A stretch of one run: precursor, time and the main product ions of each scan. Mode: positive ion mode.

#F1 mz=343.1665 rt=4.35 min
MZ	95.090	105.038	106.040	107.088	123.050	149.106	151.114	163.081	164.086	181.051
Abundance	61	956	57	58	57	46	76	999	137	49

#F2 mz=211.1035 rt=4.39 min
MZ	95.052	105.038	106.041	149.065	150.064
Abundance	122	999	55	546	45

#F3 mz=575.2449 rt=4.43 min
MZ	261.119	262.122	337.117	338.120	339.123	365.149
Abundance	282	55	999	213	24	43

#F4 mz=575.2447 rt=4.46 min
MZ	261.119	262.123	337.116	338.120	365.149
Abundance	324	49	999	170	57

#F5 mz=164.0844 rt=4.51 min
MZ	77.043	95.053	105.039	106.041
Abundance	141	277	999	67

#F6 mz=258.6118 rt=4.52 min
MZ	95.053	105.037	106.040	131.007	151.033	160.996	163.081	164.085	179.008	191.067	197.019	198.020	209.078	211.037	215.030	216.032	219.027	229.047	233.042
Abundance	40	999	79	22	24	64	402	51	222	26	364	27	22	51	544	48	21	34	29

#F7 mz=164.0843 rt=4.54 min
MZ	77.042	95.053	96.057	105.039	106.042
Abundance	158	274	32	999	80

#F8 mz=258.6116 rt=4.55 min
MZ	77.042	95.052	105.038	106.041	112.995	115.014	131.007	133.024	160.996	163.081	164.085	179.008	180.011	191.063	197.019	198.020	209.078	211.035	215.030	216.035	229.046	233.039
Abundance	29	41	999	96	24	22	28	27	89	410	66	273	25	32	394	36	33	43	617	67	29	43

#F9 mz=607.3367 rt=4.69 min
MZ	229.083	247.092	261.118	262.120	269.113	287.125	333.189	351.197	365.147	366.152	367.155	367.220	369.206	370.212	387.218	388.222	389.220	607.332
Abundance	29	31	77	37	50	88	22	70	106	150	40	21	434	71	999	190	30	59

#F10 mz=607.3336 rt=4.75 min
MZ	247.095	261.118	262.122	267.159	269.115	273.111	287.125	291.158	337.115	351.193	353.239	365.143	366.150	367.150	367.187	367.219	369.109	369.207	370.207	371.200	385.202	387.218	388.223	389.220	407.064	605.315	605.385	607.332
Abundance	67	169	71	58	80	35	90	43	64	97	49	293	395	99	61	54	52	480	139	49	52	999	275	52	46	60	38	131

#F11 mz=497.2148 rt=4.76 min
MZ	117.074	133.105	175.117	257.124	259.102	260.100	261.117	262.122	317.144	377.166	378.168	437.192	438.197	497.216
Abundance	54	28	36	29	293	22	999	113	34	116	35	134	23	157

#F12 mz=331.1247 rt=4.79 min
MZ	97.067	105.037	106.038	149.064	150.066	331.124
Abundance	22	274	23	999	71	126

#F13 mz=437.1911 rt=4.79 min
MZ	125.100	131.092	133.109	175.117	227.135	228.140	235.140	236.143	245.143	246.148	317.149	377.169	378.174	417.271	435.176	435.246	435.282	437.189
Abundance	26	25	37	89	29	37	244	24	32	27	76	154	37	23	999	77	125	127

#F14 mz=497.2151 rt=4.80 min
MZ	95.054	117.073	131.089	133.107	157.109	175.116	193.124	235.138	257.123	259.057	259.101	260.106	261.117	262.121	317.147	377.168	378.176	437.193	438.193	497.215
Abundance	31	45	24	34	23	69	24	34	46	29	625	106	999	100	99	110	43	214	61	295

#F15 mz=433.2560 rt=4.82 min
MZ	83.090	97.104	107.091	117.073	125.100	126.104	135.086	143.111	149.063	153.099	171.105	172.109	175.119	189.116	190.120	227.134	228.137	235.138	245.104	245.145	246.149	317.144	377.171	397.233	415.244	431.214	431.252	431.310
Abundance	87	221	72	39	567	64	97	71	86	66	246	40	108	445	38	999	94	169	36	885	95	49	92	98	174	33	40	49

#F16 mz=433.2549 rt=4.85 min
MZ	83.092	97.104	105.043	107.088	125.101	126.103	133.106	135.084	143.113	149.064	153.096	157.107	171.107	175.115	189.118	215.026	227.134	228.135	235.140	245.145	246.150	317.147	377.169	397.229	398.236	415.245	431.223	431.255
Abundance	50	182	37	62	430	74	62	71	48	104	138	48	299	100	568	43	999	158	174	746	169	38	68	152	48	232	39	47

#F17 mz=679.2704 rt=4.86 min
MZ	301.107	337.115	338.116	365.146	366.148	367.154	367.201	471.204	472.210	677.406
Abundance	36	481	80	999	179	23	26	231	47	21

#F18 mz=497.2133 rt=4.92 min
MZ	105.058	117.074	117.092	131.092	133.106	157.109	163.058	175.117	235.137	236.140	259.102	261.117	262.124	317.150	337.116	377.168	378.169	437.193	438.194	495.209	495.275	497.214
Abundance	47	51	44	89	57	68	45	203	120	50	77	999	76	67	45	357	70	435	126	43	74	656

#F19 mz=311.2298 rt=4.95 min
MZ	79.060	95.053	95.088	97.102	105.036	105.074	109.103	125.101	135.081	137.102	139.115	143.085	149.064	151.116	161.102	165.091	197.018	215.030	217.083	235.092	309.208
Abundance	41	42	73	46	318	38	53	41	44	45	49	42	999	42	43	55	72	47	66	106	41

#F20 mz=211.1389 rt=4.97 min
MZ	84.963	95.052	105.037	149.063	151.116	153.066
Abundance	44	152	999	504	48	43

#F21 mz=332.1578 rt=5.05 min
MZ	105.037	149.064	150.067	215.027
Abundance	236	999	128	30

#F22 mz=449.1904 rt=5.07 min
MZ	125.099	133.068	189.112	197.017	203.135	215.031	227.134	229.077	233.086	241.151	245.145	259.156	261.116	333.104	334.109	447.250	449.190
Abundance	26	40	26	31	25	34	38	23	33	30	41	46	20	177	33	64	999

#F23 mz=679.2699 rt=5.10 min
MZ	337.113	338.117	339.121	351.219	353.243	365.145	366.149	367.151	367.213	369.216	387.222	677.382
Abundance	478	120	24	42	26	999	207	29	24	20	26	24

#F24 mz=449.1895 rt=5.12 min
MZ	97.102	105.037	121.104	125.098	133.070	139.116	149.028	149.063	150.026	150.067	185.127	193.092	203.133	215.032	227.136	228.139	229.073	241.149	245.147	259.159	285.063	327.147	333.104	334.109	411.249	429.259	447.251	449.190
Abundance	29	149	42	35	67	48	306	999	22	91	22	75	80	34	100	30	67	143	60	55	22	55	50	39	62	65	52	541

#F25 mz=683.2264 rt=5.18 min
MZ	337.111	338.116	339.126	351.220	353.044	353.109	353.207	353.231	354.109	365.146	366.148	367.150	369.194	387.216
Abundance	166	100	23	28	28	999	33	41	200	175	181	51	24	29

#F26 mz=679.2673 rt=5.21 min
MZ	243.104	335.158	337.054	337.112	338.115	349.211	351.225	353.107	354.113	365.145	366.147	367.217	369.209	385.200	387.206	677.381
Abundance	20	21	21	519	108	33	35	694	75	999	264	29	32	20	22	30

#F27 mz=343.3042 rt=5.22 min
MZ	95.090	105.036	149.065	163.079	183.179	240.238	241.242	242.247
Abundance	27	164	29	144	43	999	132	21

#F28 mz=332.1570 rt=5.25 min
MZ	105.037	119.088	121.031	149.063	150.067	165.058	166.065
Abundance	245	20	157	999	84	286	27

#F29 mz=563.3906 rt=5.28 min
MZ	143.080	189.118	199.104	201.132	213.117	214.115	227.133	261.113	261.154	337.111	337.177	353.111	355.188	369.201	373.192	383.216	397.226	415.240	561.352	563.388
Abundance	14	24	16	14	44	12	84	19	13	15	15	56	12	14	14	13	26	15	64	999

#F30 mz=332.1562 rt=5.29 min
MZ	105.036	106.040	121.029	149.063	150.068	165.058	166.061
Abundance	232	44	82	999	84	142	26

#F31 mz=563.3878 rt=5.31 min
MZ	125.099	157.084	167.108	189.095	213.117	227.136	233.088	245.146	261.114	323.193	337.109	351.188	353.108	354.103	355.183	371.171	371.219	373.194	397.228	415.241	560.343	561.304	561.348	563.387
Abundance	27	18	15	15	40	69	33	35	31	18	39	19	107	19	19	20	21	39	27	36	15	34	78	999

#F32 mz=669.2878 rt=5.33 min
MZ	143.080	169.106	181.098	209.137	227.147	228.152	287.169	288.176	337.111	338.114	353.106	353.205	354.109	355.121	369.178	371.209	429.201	489.219	490.223	549.244	550.246	551.243	609.265	610.270	611.273	622.047	667.338	669.286
Abundance	23	118	23	22	163	21	68	23	458	74	284	30	62	24	91	30	67	193	42	263	73	28	605	205	36	40	28	999

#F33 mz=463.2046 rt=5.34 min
MZ	233.084	243.093	247.096	347.118	348.120	461.225	461.273	463.203
Abundance	27	18	20	213	51	34	30	999

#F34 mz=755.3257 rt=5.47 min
MZ	131.091	195.121	196.122	253.163	313.185	314.190	373.212	395.193	439.241	455.216	515.240	575.256	576.264	577.267	635.278	636.247	636.284	695.177	695.301	696.304	697.307	753.360	755.323
Abundance	18	31	20	138	80	16	20	31	18	37	36	80	38	16	224	24	67	23	456	173	37	18	999

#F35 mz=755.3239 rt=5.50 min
MZ	131.092	155.085	169.101	173.101	195.119	211.150	235.153	245.156	253.163	254.166	313.187	331.196	369.205	373.210	395.194	445.243	455.215	515.240	516.246	575.253	576.258	635.281	636.279	637.285	695.303	696.308	697.312	755.324
Abundance	12	10	12	11	34	12	14	10	130	21	62	12	11	17	21	12	45	47	17	89	30	200	65	16	427	168	41	999

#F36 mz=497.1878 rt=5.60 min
MZ	109.068	129.054	145.102	233.084	261.113	277.074	381.100	494.324	495.297	497.186
Abundance	27	47	23	103	141	25	91	32	60	999

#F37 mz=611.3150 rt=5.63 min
MZ	125.101	189.116	197.082	211.095	212.101	213.118	227.134	337.108	365.143	381.183	401.217	417.090	423.208	424.212	437.223	438.224	609.301	609.344	611.313
Abundance	25	12	31	73	15	15	33	32	17	13	12	12	258	35	128	28	27	50	999

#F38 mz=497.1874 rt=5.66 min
MZ	105.036	125.102	149.062	233.083	234.085	235.093	261.113	262.115	285.072	305.106	381.102	382.103	383.115	495.298	497.187
Abundance	9	6	11	243	42	8	32	6	7	12	251	68	8	12	999

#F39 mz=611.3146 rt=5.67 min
MZ	189.116	211.098	217.055	261.115	267.158	337.109	365.143	385.205	423.204	424.210	437.219	608.358	609.340	611.315
Abundance	38	56	54	32	47	87	94	50	136	33	80	35	80	999

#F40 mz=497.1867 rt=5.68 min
MZ	129.054	157.085	233.082	234.086	261.115	262.118	277.074	278.075	305.103	306.109	375.150	381.041	381.100	382.103	383.106	495.297	495.331	497.187
Abundance	23	9	294	38	21	10	105	9	8	6	10	10	252	60	10	8	7	999

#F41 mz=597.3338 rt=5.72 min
MZ	123.085	183.097	189.115	211.095	227.131	228.136	285.069	337.111	353.209	371.214	379.216	385.163	387.245	388.246	397.194	397.231	407.066	409.227	410.225	411.234	413.231	415.241	437.220	438.223	594.331	595.248	595.349	597.336
Abundance	20	24	53	44	66	29	18	39	27	28	20	19	30	18	18	27	42	179	41	18	22	20	91	36	20	22	130	999

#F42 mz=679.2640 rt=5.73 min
MZ	217.046	335.233	337.109	338.114	365.142	366.145	367.155	367.213	369.093	383.182	677.361	677.449
Abundance	32	23	633	136	999	208	35	45	36	34	20	54

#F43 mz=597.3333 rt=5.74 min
MZ	189.115	211.099	227.131	337.111	371.213	387.245	397.225	407.060	409.226	413.222	415.241	437.222	594.349	595.270	595.355	597.334
Abundance	41	49	85	46	26	33	30	36	280	33	27	97	39	26	211	999

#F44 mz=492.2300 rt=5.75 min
MZ	105.036	129.054	149.024	149.063	163.077	215.026	233.079	277.073	285.067	317.166	375.147	381.106
Abundance	301	295	315	999	376	155	288	673	151	162	492	443

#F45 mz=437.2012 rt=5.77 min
MZ	105.034	179.005	197.015	215.028	369.207	435.277	437.200
Abundance	40	29	56	45	34	131	999

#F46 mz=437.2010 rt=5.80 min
MZ	107.087	303.119	369.208	417.231	435.277	437.199
Abundance	29	33	57	30	143	999

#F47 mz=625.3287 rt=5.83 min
MZ	393.976	437.221	455.993	476.000	477.996	540.013	558.024	622.038	623.041	625.328
Abundance	23	36	25	24	51	113	39	999	262	137

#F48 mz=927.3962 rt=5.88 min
MZ	247.150	305.198	306.200	365.217	366.223	425.243	426.246	437.200	443.252	485.258	567.267	613.298	627.288	641.288	687.315	747.325	748.332	807.351	808.355	809.339	810.357	867.250	867.374	868.376	869.381	870.372	923.530	927.396
Abundance	6	20	10	27	13	31	9	11	6	15	10	10	14	7	23	24	13	74	33	9	7	10	207	105	35	6	6	999

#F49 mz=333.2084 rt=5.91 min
MZ	105.035	106.042	135.117	149.019	149.062	150.065	197.014	215.027	331.198	333.207
Abundance	329	33	25	29	999	154	41	54	29	80

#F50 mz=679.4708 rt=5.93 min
MZ	243.105	321.210	335.225	337.110	337.241	338.113	349.167	351.183	363.126	364.128	365.142	365.200	365.234	366.145	367.164	367.214	368.218	369.198	381.138	437.202	493.244	677.328	677.449	679.469
Abundance	16	16	59	409	19	89	14	19	29	15	695	19	32	195	42	111	17	18	35	14	14	16	49	999

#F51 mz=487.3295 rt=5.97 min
MZ	105.035	149.062	150.065	179.004	197.015	215.025	267.056	273.082	285.068	334.100	335.103	345.069	371.085	389.096	475.113	476.116	487.330
Abundance	236	465	34	26	51	76	48	24	72	999	59	29	104	88	247	52	30

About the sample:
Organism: Homo sapiens
Instrument: maXis
Preparation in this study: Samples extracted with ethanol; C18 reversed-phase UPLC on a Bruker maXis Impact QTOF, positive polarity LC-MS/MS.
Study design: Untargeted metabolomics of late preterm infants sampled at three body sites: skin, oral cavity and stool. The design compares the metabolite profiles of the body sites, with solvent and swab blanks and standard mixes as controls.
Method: C18 RP-UPLC maXis Impact positive mode
Material: skin swab
Clinical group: healthy late preterm infant
Tags: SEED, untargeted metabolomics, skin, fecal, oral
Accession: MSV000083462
